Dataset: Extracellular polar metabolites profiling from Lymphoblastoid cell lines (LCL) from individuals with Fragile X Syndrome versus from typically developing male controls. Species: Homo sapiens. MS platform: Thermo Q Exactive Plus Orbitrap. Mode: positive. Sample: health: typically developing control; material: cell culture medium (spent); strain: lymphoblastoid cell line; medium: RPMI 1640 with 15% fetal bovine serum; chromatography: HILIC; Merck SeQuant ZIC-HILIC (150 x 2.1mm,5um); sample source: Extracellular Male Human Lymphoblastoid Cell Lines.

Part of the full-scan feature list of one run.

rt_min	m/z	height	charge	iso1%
11.52	116.071	3.9e7	1	6
11.52	70.066	3.6e6	1	8
11.52	177.087	2.9e6	1	8
11.52	134.100	1.9e6	1	3
11.52	97.076	7.0e5	1	6
11.52	177.061	6.1e5	-	-
11.55	115.087	1.3e7	1	5
11.55	104.107	1.6e6	-	-
11.62	657.234	5.1e5	-	-
11.67	274.092	9.6e5	1	12
11.69	88.076	4.3e6	-	-
11.77	88.076	4.6e6	-	-
11.79	161.128	1.0e6	-	-
11.86	74.097	9.2e6	-	-
11.94	161.128	2.3e6	1	8
12.03	123.040	2.4e6	-	-
12.03	75.101	4.8e5	-	-
12.06	104.107	1.8e6	-	-
12.08	72.081	1.3e6	-	-
12.08	160.076	8.1e5	-	-
12.13	74.097	1.1e7	-	-
12.20	74.097	1.2e7	-	-
12.20	88.076	5.3e6	-	-
12.20	123.040	2.3e6	-	-
12.20	115.123	1.4e6	-	-
12.20	90.092	5.3e5	1	6
12.28	147.113	6.8e5	-	-
12.40	88.076	5.4e6	-	-
12.40	84.081	3.6e6	-	-
12.40	114.092	7.3e5	-	-
12.40	90.092	5.0e5	-	-
12.50	74.097	1.1e7	1	5
12.55	191.077	7.3e5	1	7
12.55	234.077	4.8e5	-	-
12.57	130.086	2.4e7	1	7
12.59	147.113	3.2e7	1	6
12.59	84.081	1.2e7	1	6
12.59	169.095	6.8e5	-	-
12.62	191.102	1.3e6	-	-
12.62	129.102	1.2e6	1	9
12.62	90.092	5.6e5	-	-
12.64	84.081	9.8e6	-	-
12.67	74.097	1.1e7	1	5
12.76	74.097	1.1e7	1	5
12.76	123.040	2.2e6	-	-
12.79	72.081	1.2e6	-	-
12.86	75.100	6.2e5	-	-
12.88	72.081	1.2e6	-	-
12.91	88.076	5.8e6	1	5
13.00	130.097	2.2e6	-	-
13.00	90.092	6.5e5	-	-
13.03	175.110	1.1e6	-	-
13.03	84.081	9.6e5	-	-
13.05	116.071	2.0e6	1	8
13.05	175.127	1.2e6	-	-
13.05	175.113	1.1e6	-	-
13.08	219.108	5.0e6	-	-
13.08	130.086	1.2e6	-	-
13.08	96.081	7.1e5	-	-
13.10	175.119	1.8e8	1	7
13.10	176.116	2.7e6	1	7
13.10	158.092	2.5e6	1	7
13.10	386.206	8.8e5	-	-
13.10	70.066	6.6e5	-	-
13.12	197.101	2.1e6	1	8
13.12	371.212	1.7e6	1	13
13.12	349.230	1.6e6	1	14
13.12	114.092	8.5e5	-	-
13.15	130.097	2.2e6	1	7
13.17	88.076	5.6e6	-	-
13.20	74.097	1.3e7	1	5
13.27	219.083	6.1e5	1	8
13.29	88.076	5.8e6	-	-
13.29	72.081	1.2e6	-	-
13.32	90.092	6.5e5	-	-
13.44	123.040	2.3e6	1	13
13.44	72.081	1.1e6	-	-
13.44	112.087	9.3e5	-	-
13.46	70.066	5.0e5	-	-
13.49	88.076	5.4e6	-	-
13.54	90.092	6.1e5	-	-
13.54	127.098	5.0e5	-	-
13.56	72.081	1.1e6	-	-
13.61	74.097	1.2e7	1	0
13.61	189.134	1.4e6	1	7
13.63	112.087	1.1e6	-	-
13.71	123.040	2.4e6	1	13
13.83	88.076	5.5e6	-	-
13.88	74.097	1.3e7	-	-
13.88	72.081	1.1e6	-	-
13.88	112.087	1.1e6	-	-
13.90	88.076	5.7e6	-	-
13.90	90.092	6.6e5	-	-
14.00	171.149	2.5e6	-	-
14.05	74.097	1.2e7	-	-
14.19	123.040	2.4e6	-	-
14.22	171.149	2.5e6	-	-
14.41	72.081	8.7e5	-	-
14.61	74.097	1.3e7	-	-
14.61	123.040	2.4e6	-	-
14.63	88.076	6.0e6	-	-
14.71	72.081	8.4e5	-	-
14.73	171.149	2.6e6	-	-
14.75	74.097	1.3e7	1	5
14.80	171.149	2.7e6	-	-
14.85	123.040	2.3e6	-	-
14.95	88.076	6.0e6	-	-
15.00	123.040	2.3e6	-	-
15.02	74.097	1.2e7	-	-
15.17	88.076	6.1e6	-	-
15.24	125.071	5.1e5	-	-
15.39	88.076	6.0e6	-	-
15.39	83.061	4.8e5	-	-
15.51	74.097	1.3e7	-	-
15.53	125.071	5.1e5	-	-
15.68	88.076	6.1e6	-	-
15.78	123.040	2.4e6	1	13
15.83	74.097	1.3e7	-	-
15.83	125.071	5.3e5	-	-
15.85	72.081	7.5e5	-	-
16.00	171.149	2.9e6	-	-
16.02	123.040	2.2e6	-	-
16.10	74.097	1.3e7	-	-
16.32	128.954	1.5e6	-	-
16.36	74.097	1.4e7	-	-
